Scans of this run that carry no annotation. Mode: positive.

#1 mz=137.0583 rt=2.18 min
mz 137.059 abund 100
mz 94.039 abund 10
mz 110.058 abund 9
mz 114.966 abund 8
mz 122.028 abund 5

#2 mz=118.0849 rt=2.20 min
mz 118.085 abund 100
mz 117.101 abund 18
mz 118.382 abund 8

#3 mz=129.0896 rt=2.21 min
mz 129.089 abund 100
mz 111.081 abund 80
mz 83.082 abund 76
mz 111.042 abund 44
mz 95.074 abund 42
mz 84.080 abund 34

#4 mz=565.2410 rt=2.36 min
mz 251.125 abund 100
mz 337.105 abund 23
mz 252.128 abund 23
mz 253.104 abund 11
mz 563.125 abund 11
mz 309.130 abund 10
mz 496.160 abund 9
mz 335.229 abund 9
mz 563.194 abund 9
mz 167.071 abund 8
mz 145.047 abund 8
mz 149.065 abund 8
mz 337.146 abund 8
mz 249.073 abund 8
mz 284.184 abund 8
mz 323.140 abund 8
mz 347.117 abund 8
mz 426.230 abund 8
mz 182.074 abund 7
mz 76.961 abund 7
mz 252.100 abund 7
mz 258.174 abund 7
mz 253.147 abund 7
mz 324.159 abund 7
mz 336.154 abund 7
mz 337.194 abund 7
mz 338.105 abund 7
mz 284.073 abund 7
mz 165.088 abund 7
mz 301.127 abund 7
mz 562.199 abund 7
mz 206.126 abund 7
mz 368.106 abund 7
mz 248.136 abund 7
mz 126.089 abund 7
mz 273.095 abund 7

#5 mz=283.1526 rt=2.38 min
mz 283.152 abund 100
mz 265.144 abund 41
mz 249.149 abund 25
mz 209.117 abund 23
mz 237.031 abund 23
mz 120.079 abund 22
mz 265.252 abund 19
mz 231.110 abund 19
mz 99.062 abund 19
mz 202.249 abund 18
mz 99.042 abund 18
mz 102.021 abund 18
mz 190.081 abund 18
mz 191.102 abund 18
mz 148.113 abund 18
mz 93.069 abund 17
mz 247.237 abund 17
mz 267.123 abund 17
mz 259.121 abund 17
mz 161.132 abund 17
mz 156.035 abund 17
mz 123.038 abund 16
mz 111.118 abund 16
mz 143.084 abund 16
mz 206.134 abund 16
mz 209.067 abund 16
mz 167.075 abund 16
mz 194.114 abund 15
mz 223.029 abund 15
mz 231.137 abund 15
mz 120.097 abund 15
mz 195.046 abund 15
mz 236.092 abund 15
mz 127.073 abund 15
mz 153.092 abund 15
mz 168.117 abund 15

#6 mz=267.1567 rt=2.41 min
mz 267.157 abund 100
mz 162.069 abund 23
mz 149.053 abund 19
mz 233.112 abund 18
mz 106.053 abund 17
mz 191.148 abund 17
mz 117.922 abund 16
mz 149.100 abund 15
mz 167.016 abund 15
mz 97.065 abund 14
mz 187.092 abund 14
mz 113.056 abund 14
mz 167.103 abund 14
mz 209.123 abund 14
mz 215.147 abund 14
mz 242.269 abund 14
mz 249.145 abund 14
mz 96.981 abund 14
mz 125.058 abund 14
mz 140.080 abund 14
mz 137.024 abund 13
mz 145.097 abund 13
mz 189.128 abund 13
mz 207.103 abund 13
mz 211.090 abund 13
mz 249.067 abund 13
mz 151.035 abund 13
mz 199.072 abund 13
mz 206.089 abund 13
mz 161.092 abund 12
mz 177.090 abund 12
mz 206.117 abund 12
mz 209.077 abund 12
mz 222.860 abund 12
mz 91.874 abund 12
mz 151.114 abund 12

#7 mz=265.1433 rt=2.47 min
mz 265.146 abund 100
mz 109.066 abund 49
mz 193.087 abund 44
mz 219.031 abund 41
mz 202.105 abund 35
mz 145.104 abund 33
mz 95.086 abund 32
mz 249.111 abund 32
mz 175.074 abund 31
mz 189.019 abund 31
mz 217.137 abund 31
mz 183.103 abund 30
mz 119.095 abund 30
mz 243.155 abund 30
mz 121.097 abund 29
mz 222.151 abund 29
mz 247.146 abund 29
mz 155.096 abund 28
mz 213.125 abund 26
mz 173.092 abund 26
mz 248.124 abund 26
mz 175.112 abund 25
mz 234.084 abund 25
mz 247.119 abund 25
mz 165.123 abund 24
mz 132.101 abund 23
mz 229.147 abund 23
mz 111.048 abund 23
mz 159.078 abund 23
mz 229.100 abund 23
mz 243.105 abund 23
mz 251.054 abund 23
mz 194.092 abund 22
mz 131.080 abund 22
mz 136.083 abund 22
mz 229.063 abund 22

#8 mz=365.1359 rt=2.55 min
mz 365.135 abund 100
mz 348.143 abund 12
mz 329.193 abund 11
mz 167.070 abund 11
mz 363.235 abund 11
mz 349.141 abund 9
mz 136.074 abund 8
mz 86.095 abund 8
mz 363.142 abund 8
mz 203.126 abund 7
mz 113.062 abund 7
mz 133.046 abund 7
mz 221.154 abund 7
mz 241.104 abund 7
mz 253.124 abund 7
mz 152.095 abund 7
mz 209.113 abund 7
mz 349.172 abund 7
mz 261.118 abund 7
mz 302.160 abund 7
mz 149.056 abund 7
mz 132.099 abund 6
mz 284.207 abund 6
mz 300.168 abund 6
mz 347.194 abund 6
mz 237.074 abund 6
mz 329.146 abund 6
mz 116.088 abund 6
mz 111.044 abund 6
mz 201.122 abund 6
mz 252.100 abund 6
mz 127.088 abund 6
mz 206.126 abund 6
mz 125.093 abund 6
mz 144.117 abund 6
mz 187.094 abund 6

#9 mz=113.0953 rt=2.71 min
mz 95.083 abund 100
mz 113.094 abund 68
mz 85.098 abund 21
mz 96.100 abund 15

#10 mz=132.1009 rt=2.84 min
mz 132.101 abund 100
mz 86.095 abund 48
mz 113.058 abund 17
mz 99.013 abund 10
mz 117.942 abund 10
mz 87.100 abund 10
mz 105.030 abund 9
mz 116.000 abund 8
mz 110.975 abund 8

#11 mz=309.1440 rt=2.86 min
mz 309.143 abund 100
mz 307.152 abund 32
mz 139.048 abund 24
mz 123.080 abund 20
mz 167.101 abund 18
mz 292.195 abund 16
mz 101.071 abund 15
mz 181.088 abund 14
mz 264.156 abund 14
mz 178.086 abund 14
mz 205.040 abund 14
mz 275.161 abund 14
mz 105.069 abund 13
mz 155.108 abund 13
mz 187.053 abund 13
mz 121.037 abund 13
mz 215.062 abund 12
mz 257.115 abund 12
mz 177.164 abund 12
mz 187.151 abund 12
mz 265.113 abund 12
mz 109.063 abund 12
mz 182.103 abund 12
mz 278.274 abund 12
mz 191.103 abund 11
mz 165.123 abund 11
mz 219.013 abund 11
mz 249.108 abund 11
mz 263.181 abund 11
mz 147.113 abund 11
mz 148.060 abund 11
mz 237.087 abund 11
mz 276.157 abund 11
mz 191.082 abund 11
mz 229.139 abund 11
mz 267.185 abund 11

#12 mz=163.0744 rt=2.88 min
mz 163.073 abund 100
mz 105.032 abund 92
mz 118.060 abund 47
mz 123.076 abund 42
mz 105.071 abund 36
mz 106.035 abund 33
mz 141.933 abund 33
mz 117.088 abund 22

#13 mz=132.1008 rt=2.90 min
mz 132.101 abund 100
mz 86.094 abund 41
mz 87.099 abund 13
mz 111.026 abund 13
mz 114.066 abund 13
mz 95.081 abund 10
mz 79.017 abund 10
mz 96.090 abund 7
mz 76.882 abund 5

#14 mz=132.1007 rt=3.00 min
mz 132.102 abund 100
mz 86.095 abund 68
mz 113.963 abund 18
mz 99.888 abund 16
mz 106.068 abund 14
mz 81.030 abund 14
mz 87.098 abund 13
mz 114.056 abund 8

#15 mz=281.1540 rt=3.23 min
mz 281.156 abund 100
mz 107.047 abund 83
mz 133.064 abund 72
mz 268.101 abund 72
mz 161.098 abund 54
mz 112.087 abund 46
mz 187.113 abund 45
mz 183.099 abund 43
mz 234.138 abund 41
mz 108.053 abund 39
mz 121.062 abund 37
mz 263.165 abund 32
mz 229.162 abund 31
mz 227.129 abund 29
mz 138.099 abund 28
mz 99.047 abund 28
mz 184.086 abund 28
mz 134.073 abund 28
mz 139.054 abund 28
mz 159.082 abund 28
mz 99.079 abund 26
mz 151.109 abund 26
mz 135.082 abund 26
mz 216.101 abund 26
mz 123.082 abund 25
mz 185.046 abund 25
mz 219.137 abund 24
mz 275.054 abund 24
mz 183.138 abund 23
mz 192.109 abund 23
mz 246.080 abund 23
mz 263.093 abund 23
mz 263.128 abund 23
mz 113.094 abund 23
mz 265.184 abund 22
mz 159.115 abund 22

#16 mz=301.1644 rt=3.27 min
mz 267.159 abund 100
mz 227.128 abund 90
mz 301.164 abund 78
mz 209.116 abund 69
mz 132.031 abund 68
mz 265.174 abund 58
mz 127.075 abund 50
mz 283.151 abund 44
mz 188.090 abund 42
mz 265.147 abund 42
mz 283.195 abund 38
mz 107.047 abund 35
mz 163.110 abund 35
mz 172.115 abund 34
mz 274.171 abund 34
mz 283.081 abund 34
mz 125.098 abund 33
mz 111.045 abund 32
mz 127.102 abund 31
mz 103.027 abund 31
mz 238.125 abund 31
mz 149.098 abund 30
mz 223.166 abund 30
mz 226.172 abund 30
mz 109.026 abund 29
mz 187.145 abund 29
mz 151.114 abund 29
mz 109.101 abund 28
mz 132.103 abund 28
mz 95.046 abund 28
mz 231.174 abund 27
mz 249.180 abund 27
mz 281.217 abund 27
mz 155.087 abund 27
mz 197.977 abund 27
mz 218.131 abund 27

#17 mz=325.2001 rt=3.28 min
mz 325.197 abund 100
mz 323.183 abund 33
mz 169.035 abund 19
mz 117.069 abund 18
mz 310.135 abund 16
mz 308.220 abund 15
mz 230.072 abund 15
mz 323.148 abund 15
mz 181.123 abund 14
mz 209.113 abund 14
mz 115.037 abund 13
mz 191.025 abund 13
mz 291.161 abund 13
mz 306.208 abund 13
mz 270.212 abund 12
mz 317.711 abund 12
mz 177.126 abund 12
mz 207.052 abund 12
mz 183.140 abund 11
mz 151.108 abund 11
mz 309.114 abund 11
mz 230.111 abund 11
mz 197.117 abund 11
mz 135.111 abund 11
mz 161.132 abund 11
mz 169.098 abund 11
mz 189.087 abund 11
mz 109.063 abund 11
mz 127.072 abund 11
mz 160.990 abund 11
mz 175.075 abund 11
mz 290.210 abund 11
mz 85.062 abund 10
mz 187.149 abund 10
mz 231.074 abund 10
mz 131.068 abund 10

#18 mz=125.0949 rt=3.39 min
mz 125.094 abund 100
mz 97.101 abund 21
mz 79.052 abund 19
mz 107.086 abund 19
mz 95.085 abund 14
mz 99.077 abund 12

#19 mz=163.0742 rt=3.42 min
mz 105.030 abund 100
mz 163.074 abund 99
mz 160.059 abund 57
mz 145.103 abund 39
mz 131.051 abund 23
mz 143.150 abund 22
mz 76.036 abund 21
mz 99.041 abund 19
mz 97.995 abund 16
mz 121.062 abund 12
mz 106.051 abund 4

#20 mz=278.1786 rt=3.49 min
mz 211.076 abund 100
mz 232.171 abund 89
mz 209.096 abund 69
mz 225.092 abund 65
mz 99.041 abund 63
mz 212.074 abund 63
mz 165.068 abund 58
mz 214.160 abund 54
mz 237.091 abund 54
mz 185.122 abund 47
mz 251.105 abund 45
mz 91.054 abund 42
mz 191.081 abund 40
mz 139.070 abund 40
mz 187.143 abund 40
mz 179.085 abund 39
mz 184.121 abund 39
mz 190.086 abund 39
mz 119.071 abund 37
mz 252.100 abund 37
mz 167.903 abund 37
mz 224.060 abund 37
mz 259.207 abund 37
mz 260.158 abund 37
mz 213.084 abund 36
mz 149.095 abund 36
mz 251.142 abund 36
mz 81.071 abund 35
mz 135.081 abund 35
mz 137.095 abund 35
mz 205.108 abund 34
mz 220.091 abund 34
mz 159.860 abund 34
mz 259.156 abund 34
mz 83.046 abund 33
mz 169.083 abund 33

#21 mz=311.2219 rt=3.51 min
mz 293.212 abund 100
mz 167.139 abund 92
mz 165.129 abund 82
mz 275.200 abund 70
mz 143.107 abund 67
mz 294.215 abund 64
mz 309.161 abund 63
mz 309.208 abund 57
mz 273.191 abund 53
mz 295.186 abund 51
mz 179.040 abund 46
mz 287.232 abund 45
mz 270.203 abund 44
mz 177.090 abund 42
mz 143.072 abund 41
mz 169.088 abund 41
mz 182.058 abund 41
mz 265.178 abund 40
mz 122.103 abund 39
mz 145.102 abund 39
mz 209.115 abund 39
mz 110.106 abund 39
mz 120.089 abund 39
mz 277.221 abund 38
mz 113.094 abund 37
mz 123.079 abund 37
mz 178.094 abund 37
mz 279.196 abund 37
mz 95.047 abund 37
mz 137.094 abund 37
mz 193.157 abund 36
mz 232.197 abund 36
mz 254.169 abund 36
mz 99.045 abund 35
mz 105.032 abund 35
mz 151.043 abund 35

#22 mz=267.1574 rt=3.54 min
mz 267.160 abund 100
mz 249.148 abund 36
mz 149.133 abund 33
mz 121.099 abund 25
mz 149.058 abund 23
mz 223.124 abund 19
mz 152.083 abund 19
mz 187.157 abund 19
mz 187.094 abund 18
mz 203.106 abund 18
mz 158.093 abund 18
mz 145.101 abund 17
mz 171.067 abund 17
mz 207.140 abund 17
mz 99.041 abund 17
mz 138.094 abund 17
mz 157.098 abund 17
mz 190.086 abund 17
mz 157.160 abund 17
mz 203.152 abund 17
mz 154.972 abund 16
mz 205.154 abund 16
mz 109.062 abund 16
mz 151.072 abund 16
mz 253.181 abund 16
mz 105.071 abund 15
mz 191.102 abund 15
mz 248.205 abund 15
mz 251.171 abund 15
mz 135.037 abund 15
mz 183.103 abund 15
mz 192.112 abund 15
mz 207.103 abund 14
mz 198.014 abund 14
mz 204.173 abund 14
mz 249.109 abund 14

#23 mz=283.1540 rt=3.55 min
mz 127.075 abund 100
mz 253.085 abund 97
mz 163.112 abund 93
mz 249.183 abund 84
mz 167.109 abund 77
mz 227.130 abund 72
mz 135.078 abund 71
mz 245.127 abund 70
mz 164.113 abund 65
mz 125.061 abund 64
mz 149.060 abund 63
mz 281.176 abund 62
mz 187.108 abund 61
mz 111.047 abund 60
mz 197.128 abund 58
mz 95.048 abund 57
mz 181.069 abund 57
mz 114.090 abund 55
mz 164.077 abund 54
mz 247.133 abund 54
mz 167.144 abund 51
mz 266.153 abund 50
mz 193.121 abund 50
mz 127.100 abund 49
mz 187.152 abund 49
mz 240.057 abund 49
mz 145.105 abund 48
mz 175.080 abund 48
mz 259.092 abund 48
mz 112.037 abund 47
mz 179.106 abund 47
mz 83.088 abund 47
mz 107.050 abund 47
mz 147.116 abund 47
mz 93.065 abund 46
mz 110.068 abund 46

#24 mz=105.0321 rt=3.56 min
mz 105.033 abund 100
mz 89.754 abund 2

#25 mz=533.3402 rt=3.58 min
mz 133.085 abund 100
mz 337.101 abund 78
mz 525.328 abund 64
mz 524.832 abund 64
mz 177.113 abund 62
mz 321.167 abund 54
mz 527.805 abund 54
mz 479.305 abund 52
mz 265.158 abund 52
mz 149.056 abund 46
mz 232.134 abund 46
mz 325.207 abund 43
mz 516.309 abund 43
mz 210.115 abund 42
mz 531.255 abund 42
mz 114.056 abund 42
mz 527.308 abund 41
mz 165.128 abund 41
mz 515.242 abund 38
mz 135.118 abund 38
mz 161.095 abund 36
mz 514.314 abund 36
mz 89.057 abund 36
mz 102.067 abund 36
mz 223.059 abund 36
mz 259.191 abund 36
mz 323.188 abund 35
mz 331.147 abund 35
mz 458.165 abund 35
mz 132.101 abund 34
mz 311.208 abund 33
mz 154.114 abund 33
mz 189.126 abund 33
mz 221.132 abund 33
mz 251.171 abund 33
mz 165.077 abund 32

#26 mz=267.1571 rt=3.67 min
mz 267.156 abund 100
mz 183.106 abund 31
mz 206.083 abund 29
mz 137.091 abund 24
mz 251.169 abund 19
mz 138.127 abund 18
mz 167.109 abund 18
mz 111.080 abund 17
mz 153.095 abund 17
mz 119.084 abund 17
mz 165.049 abund 17
mz 254.993 abund 17
mz 211.133 abund 17
mz 81.067 abund 16
mz 123.047 abund 16
mz 153.127 abund 16
mz 95.091 abund 16
mz 123.080 abund 16
mz 129.102 abund 16
mz 151.079 abund 16
mz 125.055 abund 16
mz 258.101 abund 16
mz 179.143 abund 15
mz 205.083 abund 15
mz 209.154 abund 15
mz 93.065 abund 15
mz 145.102 abund 15
mz 185.145 abund 15
mz 99.041 abund 14
mz 192.109 abund 14
mz 209.076 abund 14
mz 250.113 abund 14
mz 155.103 abund 14
mz 155.128 abund 14
mz 173.066 abund 14
mz 193.124 abund 14

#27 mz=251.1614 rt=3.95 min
mz 251.161 abund 100
mz 121.099 abund 8
mz 167.103 abund 8
mz 167.139 abund 8
mz 179.034 abund 7
mz 233.116 abund 7
mz 243.111 abund 7
mz 155.101 abund 7
mz 233.186 abund 7
mz 208.760 abund 7
mz 175.138 abund 6
mz 191.146 abund 6
mz 187.149 abund 6
mz 209.113 abund 6
mz 101.057 abund 6
mz 164.154 abund 6
mz 249.117 abund 6
mz 116.925 abund 5
mz 95.085 abund 5
mz 109.094 abund 5
mz 182.168 abund 5
mz 125.091 abund 5
mz 150.128 abund 5
mz 180.912 abund 5
mz 175.106 abund 5
mz 184.121 abund 5
mz 233.147 abund 4
mz 231.077 abund 4
mz 193.085 abund 4
mz 169.075 abund 3
mz 177.053 abund 3
mz 149.100 abund 3

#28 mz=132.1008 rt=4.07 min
mz 132.100 abund 100
mz 86.095 abund 78
mz 114.056 abund 15
mz 103.049 abund 10
mz 87.094 abund 8

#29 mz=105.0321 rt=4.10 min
mz 105.033 abund 100
mz 95.045 abund 23

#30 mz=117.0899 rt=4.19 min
mz 100.073 abund 100

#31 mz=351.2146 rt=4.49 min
mz 351.215 abund 100
mz 217.158 abund 14
mz 349.199 abund 14
mz 334.308 abund 13
mz 335.197 abund 11
mz 183.102 abund 11
mz 164.083 abund 11
mz 240.158 abund 10
mz 333.211 abund 10
mz 107.088 abund 9
mz 151.116 abund 9
mz 227.159 abund 9
mz 109.024 abund 9
mz 155.107 abund 9
mz 333.170 abund 9
mz 91.056 abund 9
mz 127.109 abund 9
mz 186.085 abund 9
mz 163.076 abund 9
mz 135.005 abund 9
mz 234.127 abund 9
mz 121.104 abund 8
mz 243.167 abund 8
mz 166.127 abund 8
mz 122.119 abund 8
mz 238.126 abund 8
mz 296.298 abund 8
mz 316.185 abund 8
mz 180.112 abund 8
mz 212.143 abund 8
mz 95.042 abund 8
mz 189.082 abund 8
mz 233.030 abund 8
mz 262.785 abund 8
mz 191.140 abund 8
mz 305.904 abund 8

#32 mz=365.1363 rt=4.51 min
mz 365.136 abund 100
mz 363.217 abund 23
mz 149.054 abund 15
mz 198.112 abund 11
mz 211.154 abund 11
mz 109.065 abund 10
mz 236.203 abund 9
mz 184.097 abund 9
mz 226.160 abund 9
mz 123.077 abund 8
mz 95.960 abund 8
mz 207.098 abund 8
mz 349.221 abund 8
mz 191.014 abund 8
mz 131.082 abund 8
mz 137.092 abund 8
mz 266.183 abund 8
mz 137.135 abund 8
mz 308.684 abund 8
mz 171.097 abund 8
mz 192.942 abund 8
mz 209.114 abund 8
mz 349.035 abund 8
mz 157.093 abund 7
mz 226.121 abund 7
mz 285.117 abund 7
mz 305.178 abund 7
mz 348.224 abund 7
mz 147.116 abund 7
mz 309.163 abund 7
mz 174.132 abund 7
mz 314.125 abund 7
mz 331.763 abund 7
mz 350.236 abund 7
mz 189.115 abund 7
mz 245.196 abund 7

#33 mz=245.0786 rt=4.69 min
mz 245.079 abund 100
mz 211.131 abund 19
mz 153.122 abund 19
mz 123.078 abund 12
mz 95.045 abund 11
mz 155.069 abund 11
mz 212.111 abund 11
mz 227.128 abund 10
mz 215.106 abund 10
mz 107.084 abund 10
mz 135.113 abund 10
mz 227.159 abund 10
mz 235.105 abund 10
mz 129.885 abund 9
mz 110.108 abund 9
mz 197.047 abund 9
mz 226.115 abund 9
mz 117.071 abund 9
mz 135.137 abund 8
mz 125.053 abund 8
mz 228.128 abund 8
mz 133.101 abund 8
mz 229.081 abund 8
mz 184.102 abund 8
mz 209.157 abund 8
mz 235.147 abund 7
mz 181.161 abund 7
mz 190.158 abund 7
mz 211.177 abund 7
mz 184.137 abund 6
mz 191.138 abund 6
mz 162.006 abund 5
mz 189.109 abund 5
mz 192.953 abund 5
mz 124.077 abund 5

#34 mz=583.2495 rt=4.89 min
mz 337.104 abund 100
mz 338.110 abund 22
mz 335.218 abund 12
mz 269.137 abund 10
mz 581.338 abund 9
mz 581.299 abund 8
mz 143.101 abund 6
mz 339.110 abund 6
mz 338.150 abund 6
mz 336.229 abund 5
mz 189.123 abund 5
mz 580.358 abund 5
mz 564.364 abund 5
mz 127.073 abund 5
mz 337.162 abund 5
mz 365.135 abund 5
mz 321.171 abund 5
mz 411.178 abund 5
mz 377.229 abund 5
mz 565.309 abund 4
mz 245.142 abund 4
mz 567.312 abund 4
mz 411.265 abund 4
mz 285.126 abund 4
mz 267.156 abund 4
mz 230.117 abund 4
mz 529.791 abund 4
mz 319.147 abund 4
mz 327.208 abund 4
mz 168.084 abund 4
mz 464.279 abund 4
mz 530.312 abund 4
mz 205.124 abund 3
mz 524.283 abund 3
mz 197.100 abund 3
mz 182.135 abund 3

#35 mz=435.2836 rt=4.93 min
mz 435.284 abund 100
mz 139.049 abund 24
mz 433.257 abund 10
mz 255.230 abund 8
mz 157.085 abund 6
mz 417.266 abund 5
mz 398.296 abund 5
mz 415.225 abund 5
mz 391.298 abund 4
mz 292.158 abund 4
mz 147.118 abund 4
mz 181.087 abund 4
mz 137.147 abund 4
mz 242.167 abund 4
mz 141.130 abund 4
mz 141.070 abund 4
mz 416.305 abund 4
mz 111.077 abund 3
mz 219.204 abund 3
mz 163.058 abund 3
mz 361.251 abund 3
mz 414.457 abund 3
mz 132.099 abund 3
mz 163.157 abund 3
mz 229.150 abund 3
mz 134.087 abund 3
mz 163.108 abund 3
mz 214.165 abund 3
mz 252.138 abund 3
mz 370.279 abund 3
mz 122.031 abund 3
mz 127.073 abund 3
mz 175.093 abund 3
mz 249.136 abund 3
mz 273.215 abund 3
mz 319.182 abund 3

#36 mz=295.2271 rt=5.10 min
mz 277.215 abund 100
mz 279.231 abund 90
mz 261.220 abund 90
mz 107.085 abund 86
mz 163.111 abund 85
mz 151.110 abund 72
mz 109.101 abund 70
mz 137.094 abund 69
mz 231.213 abund 65
mz 295.231 abund 54
mz 119.082 abund 52
mz 133.060 abund 49
mz 243.206 abund 48
mz 135.116 abund 48
mz 220.950 abund 43
mz 108.084 abund 42
mz 164.107 abund 40
mz 141.128 abund 38
mz 159.121 abund 38
mz 177.167 abund 38
mz 259.172 abund 38
mz 98.104 abund 37
mz 279.194 abund 37
mz 241.196 abund 36
mz 151.075 abund 36
mz 121.100 abund 35
mz 133.101 abund 35
mz 179.141 abund 35
mz 233.188 abund 35
mz 177.085 abund 34
mz 192.150 abund 34
mz 125.055 abund 33
mz 125.097 abund 33
mz 173.152 abund 33
mz 175.096 abund 33
mz 193.008 abund 33

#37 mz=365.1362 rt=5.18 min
mz 365.135 abund 100
mz 348.257 abund 21
mz 347.255 abund 11
mz 125.058 abund 10
mz 193.155 abund 8
mz 347.218 abund 8
mz 85.062 abund 7
mz 339.772 abund 7
mz 123.080 abund 7
mz 237.105 abund 7
mz 347.321 abund 7
mz 184.076 abund 7
mz 227.073 abund 7
mz 167.152 abund 6
mz 108.086 abund 6
mz 137.064 abund 6
mz 160.087 abund 6
mz 150.065 abund 6
mz 307.090 abund 6
mz 113.107 abund 6
mz 133.097 abund 6
mz 183.097 abund 6
mz 227.136 abund 6
mz 318.221 abund 6
mz 352.665 abund 6
mz 161.137 abund 6
mz 329.161 abund 6
mz 149.056 abund 6
mz 346.241 abund 6
mz 346.266 abund 6
mz 141.093 abund 6
mz 207.058 abund 6
mz 239.160 abund 6
mz 145.102 abund 6
mz 159.105 abund 6
mz 329.245 abund 6

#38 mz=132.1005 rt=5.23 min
mz 132.101 abund 100
mz 86.094 abund 35
mz 115.071 abund 17
mz 101.890 abund 17
mz 113.960 abund 15
mz 87.102 abund 11

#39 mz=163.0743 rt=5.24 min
mz 163.075 abund 100
mz 105.031 abund 72
mz 75.075 abund 22
mz 106.032 abund 20
mz 147.031 abund 19
mz 143.993 abund 18

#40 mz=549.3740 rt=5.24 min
mz 549.374 abund 100
mz 337.104 abund 88
mz 547.357 abund 57
mz 546.355 abund 20
mz 431.273 abund 12
mz 233.078 abund 11
mz 173.133 abund 9
mz 336.161 abund 9
mz 393.222 abund 9
mz 461.277 abund 9
mz 338.110 abund 8
mz 516.330 abund 8
mz 139.074 abund 8
mz 531.346 abund 8
mz 433.297 abund 8
mz 187.078 abund 8
mz 387.680 abund 8
mz 233.110 abund 8
mz 269.171 abund 8
mz 196.060 abund 7
mz 223.142 abund 7
mz 252.132 abund 7
mz 333.132 abund 7
mz 182.079 abund 7
mz 349.163 abund 7
mz 489.404 abund 7
mz 225.150 abund 7
mz 489.282 abund 7
mz 540.699 abund 7
mz 121.097 abund 7
mz 164.076 abund 7
mz 277.134 abund 7
mz 294.172 abund 7
mz 346.273 abund 7
mz 206.086 abund 7
mz 516.402 abund 7

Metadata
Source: Homo sapiens
Instrument: maXis
Preparation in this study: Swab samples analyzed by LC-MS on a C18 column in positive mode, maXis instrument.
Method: C18 column, positive mode, maXis
Material: skin swab, ear
Project: Surferbiome London
Tags: surferbiome, american gut
